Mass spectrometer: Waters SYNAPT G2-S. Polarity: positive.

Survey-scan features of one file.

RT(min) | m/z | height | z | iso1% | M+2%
0.40 | 363.0947 | 2.5e3 | - | - | -
0.40 | 295.1916 | 2.5e3 | - | - | -
0.40 | 253.0607 | 2.4e3 | - | - | -
0.40 | 388.2796 | 2.4e3 | - | - | -
0.40 | 221.0809 | 2.4e3 | - | - | -
0.40 | 301.6593 | 2.3e3 | - | - | -
0.40 | 311.1664 | 2.2e3 | - | - | -
0.40 | 527.0306 | 2.2e3 | - | - | -
0.40 | 389.1485 | 2.1e3 | - | - | -
0.40 | 365.8620 | 2.1e3 | - | - | -
0.40 | 370.2033 | 2.1e3 | - | - | -
0.40 | 151.9373 | 2.1e3 | - | - | -
0.40 | 651.2459 | 2.1e3 | - | - | -
0.40 | 343.4698 | 2.0e3 | - | - | -
0.40 | 238.0855 | 2.0e3 | - | - | -
0.40 | 319.0667 | 1.9e3 | - | - | -
0.40 | 433.0253 | 1.9e3 | - | - | -
0.40 | 443.0199 | 1.9e3 | - | - | -
0.40 | 465.2176 | 1.9e3 | - | - | -
0.40 | 365.5372 | 1.8e3 | - | - | -
0.40 | 106.0286 | 1.8e3 | - | - | -
0.40 | 269.0961 | 1.8e3 | - | - | -
0.40 | 163.0741 | 1.8e3 | - | - | -
0.40 | 343.5293 | 1.8e3 | - | - | -
0.40 | 130.9580 | 1.7e3 | - | - | -
0.40 | 365.8291 | 1.7e3 | - | - | -
0.40 | 163.1114 | 1.7e3 | - | - | -
0.40 | 325.1173 | 1.7e3 | - | - | -
0.40 | 91.0542 | 1.6e3 | - | - | -
0.40 | 297.0544 | 1.6e3 | - | - | -
0.40 | 411.2423 | 1.6e3 | - | - | -
0.40 | 549.0134 | 1.6e3 | - | - | -
0.40 | 220.1783 | 1.6e3 | - | - | -
0.40 | 96.0442 | 1.5e3 | - | - | -
0.40 | 121.0645 | 1.5e3 | - | - | -
0.40 | 360.2483 | 1.5e3 | - | - | -
0.40 | 301.7340 | 1.5e3 | - | - | -
0.40 | 342.2387 | 1.5e3 | - | - | -
0.40 | 165.0880 | 1.5e3 | - | - | -
0.40 | 335.0636 | 1.4e3 | - | - | -
0.40 | 141.9207 | 1.4e3 | - | - | -
0.40 | 132.9555 | 1.4e3 | - | - | -
0.40 | 388.2190 | 1.4e3 | - | - | -
0.40 | 445.0173 | 1.4e3 | - | - | -
0.40 | 462.2536 | 1.4e3 | - | - | -
0.40 | 320.0889 | 1.4e3 | - | - | -
0.40 | 365.6932 | 1.3e3 | - | - | -
0.40 | 148.9686 | 1.3e3 | - | - | -
0.40 | 343.9304 | 1.3e3 | - | - | -
0.40 | 379.7031 | 1.3e3 | - | - | -
0.40 | 165.0543 | 1.2e3 | - | - | -
0.40 | 387.1331 | 1.2e3 | - | - | -
0.40 | 463.1731 | 1.2e3 | - | - | -
0.40 | 485.1311 | 1.2e3 | - | - | -
0.40 | 184.0931 | 1.2e3 | - | - | -
0.40 | 487.1261 | 1.2e3 | - | - | -
0.40 | 737.1846 | 1.2e3 | - | - | -
0.40 | 293.2073 | 1.1e3 | - | - | -
0.40 | 310.3099 | 1.1e3 | - | - | -
0.40 | 81.0697 | 1.1e3 | - | - | -
0.40 | 587.2532 | 1.1e3 | - | - | -
0.40 | 277.0944 | 1.1e3 | - | - | -
0.40 | 412.1400 | 1.1e3 | - | - | -
0.40 | 365.4771 | 1.1e3 | - | - | -
0.40 | 364.2519 | 1.0e3 | - | - | -
0.40 | 386.3763 | 1.0e3 | - | - | -
0.40 | 585.2388 | 1.0e3 | - | - | -
0.40 | 349.1834 | 8.9e2 | - | - | -
0.40 | 725.2467 | 8.5e2 | - | - | -
0.41 | 338.3411 | 1.1e4 | 1 | 29 | -
0.41 | 437.1915 | 1.0e4 | 1 | 26 | 21
0.41 | 471.1522 | 6.7e3 | 1 | 31 | -
0.41 | 401.1439 | 5.1e3 | 1 | 26 | -
0.41 | 525.2016 | 4.8e3 | 1 | 36 | -
0.41 | 343.8739 | 4.2e3 | - | - | -
0.41 | 615.3370 | 4.1e3 | 1 | 40 | -
0.41 | 405.0498 | 3.5e3 | - | - | -
0.41 | 343.5397 | 3.2e3 | - | - | -
0.41 | 149.0595 | 3.2e3 | - | - | -
0.41 | 109.0646 | 3.1e3 | - | - | -
0.41 | 343.8804 | 3.0e3 | - | - | -
0.41 | 343.7754 | 3.0e3 | - | - | -
0.41 | 343.4909 | 2.7e3 | 3 | 79 | -
0.41 | 815.2933 | 2.7e3 | 1 | 52 | -
0.41 | 442.1703 | 2.6e3 | - | - | -
0.41 | 593.2400 | 2.3e3 | 1 | 49 | -
0.41 | 357.1449 | 2.3e3 | - | - | -
0.41 | 365.7845 | 2.3e3 | - | - | -
0.41 | 333.1584 | 2.3e3 | - | - | -
0.41 | 365.8439 | 2.2e3 | - | - | -
0.41 | 667.2399 | 2.1e3 | 1 | 44 | -
0.41 | 402.1449 | 1.9e3 | - | - | -
0.41 | 365.6112 | 1.8e3 | 3 | 86 | -
0.41 | 407.0484 | 1.8e3 | - | - | -
0.41 | 253.1405 | 1.8e3 | - | - | -
0.41 | 341.2352 | 1.7e3 | - | - | -
0.41 | 166.0828 | 1.7e3 | - | - | -
0.41 | 429.2480 | 1.6e3 | - | - | -
0.41 | 365.3978 | 1.5e3 | 3 | 73 | -
0.41 | 365.9175 | 1.5e3 | - | - | -
0.41 | 485.1685 | 1.5e3 | - | - | -
0.41 | 279.2311 | 1.5e3 | - | - | -
0.41 | 355.1884 | 1.4e3 | - | - | -
0.41 | 367.0690 | 1.4e3 | - | - | -
0.41 | 365.4817 | 1.4e3 | - | - | -
0.41 | 370.2687 | 1.3e3 | - | - | -
0.41 | 405.1425 | 1.3e3 | - | - | -
0.41 | 119.0856 | 1.3e3 | - | - | -
0.41 | 365.4247 | 1.3e3 | - | - | -
0.41 | 397.2309 | 1.2e3 | - | - | -
0.41 | 360.3237 | 1.2e3 | - | - | -
0.41 | 793.3134 | 1.2e3 | - | - | -
0.41 | 519.1688 | 1.2e3 | - | - | -
0.41 | 191.1430 | 1.1e3 | - | - | -
0.41 | 365.5224 | 1.1e3 | - | - | -
0.41 | 193.9296 | 1.1e3 | - | - | -
0.41 | 301.5215 | 1.1e3 | - | - | -
0.41 | 396.2687 | 1.0e3 | - | - | -
0.41 | 282.2785 | 9.6e2 | - | - | -
0.41 | 267.2677 | 9.1e2 | - | - | -
0.41 | 203.1433 | 8.1e2 | - | - | -
0.43 | 391.1813 | 4.1e3 | 1 | 27 | -
0.43 | 605.3083 | 3.9e3 | 1 | 48 | 55
0.43 | 397.1518 | 3.5e3 | 1 | 31 | -
0.43 | 329.2423 | 3.1e3 | - | - | -
0.43 | 365.8494 | 2.2e3 | - | - | -
0.43 | 905.3409 | 2.2e3 | 1 | 56 | -
0.43 | 365.7518 | 1.9e3 | - | - | -
0.43 | 365.3908 | 1.8e3 | - | - | -
0.43 | 365.4095 | 1.5e3 | - | - | -
0.43 | 419.1546 | 1.5e3 | - | - | -
0.43 | 365.2632 | 1.3e3 | - | - | -
0.43 | 397.3822 | 1.3e3 | - | - | -
0.43 | 499.1476 | 1.3e3 | - | - | -
0.43 | 265.2521 | 1.2e3 | - | - | -
0.43 | 365.4358 | 1.1e3 | - | - | -
0.43 | 365.2142 | 1.1e3 | - | - | -
0.43 | 301.7601 | 1.1e3 | - | - | -
0.43 | 308.1077 | 1.0e3 | - | - | -
0.45 | 531.4069 | 3.2e3 | 1 | 38 | -
0.45 | 343.5078 | 2.5e3 | - | - | -
0.45 | 607.3906 | 2.1e3 | - | - | -
0.45 | 453.1680 | 1.3e3 | - | - | -
0.47 | 381.0842 | 1.5e5 | 1 | 17 | 8
0.47 | 663.4529 | 1.0e4 | 1 | 47 | 12
0.47 | 685.4346 | 7.6e3 | 1 | 44 | 10
0.47 | 553.3905 | 3.0e3 | 1 | 39 | -
0.47 | 542.3724 | 1.9e3 | 2 | 62 | -
0.47 | 806.5074 | 1.0e3 | - | - | -
0.48 | 515.4120 | 8.8e4 | 1 | 32 | 10
0.48 | 599.3646 | 2.4e3 | - | - | -
0.48 | 607.5632 | 1.4e3 | - | - | -
0.48 | 534.3852 | 1.2e3 | 2 | 55 | -
0.48 | 347.2245 | 1.2e3 | - | - | -
0.48 | 577.3875 | 9.2e2 | - | - | -
0.52 | 329.2140 | 5.2e3 | - | - | -
0.52 | 385.1727 | 4.2e3 | - | - | -
0.52 | 647.4578 | 3.0e3 | 1 | 54 | -
0.52 | 521.4196 | 1.4e3 | 1 | 39 | -
0.52 | 701.4078 | 1.4e3 | - | - | -
0.52 | 595.3529 | 1.1e3 | - | - | -
0.52 | 556.4378 | 1.0e3 | - | - | -
0.52 | 538.4336 | 7.6e2 | - | - | -
0.52 | 589.3368 | 5.1e2 | - | - | -
0.54 | 537.3939 | 6.1e5 | 1 | 30 | 8
0.54 | 143.0160 | 2.0e3 | - | - | -
0.54 | 523.3789 | 1.1e3 | - | - | -
0.54 | 535.3839 | 9.4e2 | - | - | -
0.54 | 594.4166 | 5.3e2 | - | - | -
0.54 | 583.3865 | 5.3e2 | - | - | -
0.54 | 822.4831 | 4.1e2 | - | - | -
0.54 | 537.9829 | 4.1e2 | - | - | -
0.55 | 538.3537 | 1.1e3 | - | - | -
0.55 | 620.5283 | 8.0e2 | - | - | -
0.55 | 538.5405 | 6.3e2 | - | - | -
0.55 | 576.4027 | 5.7e2 | - | - | -
0.55 | 853.4649 | 3.8e2 | - | - | -
0.55 | 200.9712 | 3.4e2 | - | - | -
0.57 | 551.4095 | 8.7e2 | - | - | -
0.57 | 538.5535 | 6.3e2 | - | - | -
0.57 | 597.3525 | 5.9e2 | - | - | -
0.57 | 245.1125 | 4.2e2 | - | - | -
0.57 | 331.2084 | 3.9e2 | - | - | -
0.57 | 678.3694 | 3.2e2 | - | - | -
0.59 | 553.3682 | 4.4e4 | 1 | 33 | 17
0.59 | 538.5837 | 5.9e2 | - | - | -
0.59 | 538.5084 | 5.3e2 | - | - | -
0.59 | 108.9585 | 3.1e2 | - | - | -
0.59 | 338.0627 | 2.8e2 | - | - | -
0.59 | 360.2440 | 2.7e2 | - | - | -
0.60 | 538.3289 | 5.2e2 | - | - | -
0.60 | 575.3871 | 5.0e2 | - | - | -
0.60 | 538.2027 | 4.4e2 | - | - | -
0.60 | 410.2195 | 4.2e2 | - | - | -
0.60 | 251.1633 | 3.4e2 | - | - | -
0.60 | 140.9597 | 2.6e2 | - | - | -
0.62 | 538.3014 | 4.1e2 | - | - | -
0.62 | 577.5153 | 2.5e2 | - | - | -
0.64 | 809.4473 | 5.1e2 | - | - | -
0.64 | 242.0790 | 3.9e2 | - | - | -
0.67 | 179.1267 | 8.6e2 | - | - | -
0.67 | 233.0775 | 6.7e2 | - | - | -
0.69 | 721.3848 | 6.4e2 | - | - | -
0.69 | 239.1211 | 4.0e2 | - | - | -
0.69 | 150.0149 | 3.3e2 | - | - | -
0.69 | 569.3159 | 3.3e2 | - | - | -
0.69 | 503.1479 | 3.2e2 | - | - | -
0.71 | 192.9401 | 4.8e2 | - | - | -
0.71 | 391.2834 | 3.6e2 | - | - | -
0.71 | 209.1896 | 3.2e2 | - | - | -
0.72 | 281.0956 | 1.2e3 | - | - | -
0.72 | 541.3920 | 7.5e2 | - | - | -
0.72 | 580.5364 | 7.4e2 | - | - | -
0.72 | 365.8268 | 4.7e2 | - | - | -
0.72 | 184.9689 | 3.6e2 | - | - | -
0.72 | 172.9419 | 2.5e2 | - | - | -
0.74 | 140.9511 | 4.6e2 | - | - | -
0.74 | 482.7548 | 3.4e2 | - | - | -
0.74 | 277.1784 | 3.2e2 | - | - | -
0.74 | 154.9416 | 3.1e2 | - | - | -
0.76 | 341.2649 | 3.4e2 | - | - | -
0.76 | 541.2898 | 3.2e2 | - | - | -
0.76 | 351.2518 | 3.2e2 | - | - | -
0.76 | 167.0240 | 3.1e2 | - | - | -
0.76 | 216.1271 | 2.9e2 | - | - | -
0.78 | 575.3963 | 3.0e2 | - | - | -
0.79 | 765.4121 | 6.1e2 | - | - | -
0.79 | 569.3090 | 3.9e2 | - | - | -
0.79 | 606.3291 | 3.5e2 | - | - | -
0.79 | 239.1178 | 3.4e2 | - | - | -
0.79 | 493.7853 | 3.3e2 | - | - | -
0.83 | 169.0878 | 3.9e2 | - | - | -
0.83 | 191.9408 | 3.0e2 | - | - | -
0.83 | 339.3446 | 3.0e2 | - | - | -
0.83 | 453.2370 | 2.7e2 | - | - | -
0.85 | 386.1755 | 4.5e2 | - | - | -
0.85 | 125.1076 | 2.2e2 | - | - | -
0.86 | 261.1466 | 2.8e2 | - | - | -
0.86 | 394.9333 | 2.2e2 | - | - | -
0.88 | 420.8823 | 2.8e2 | - | - | -
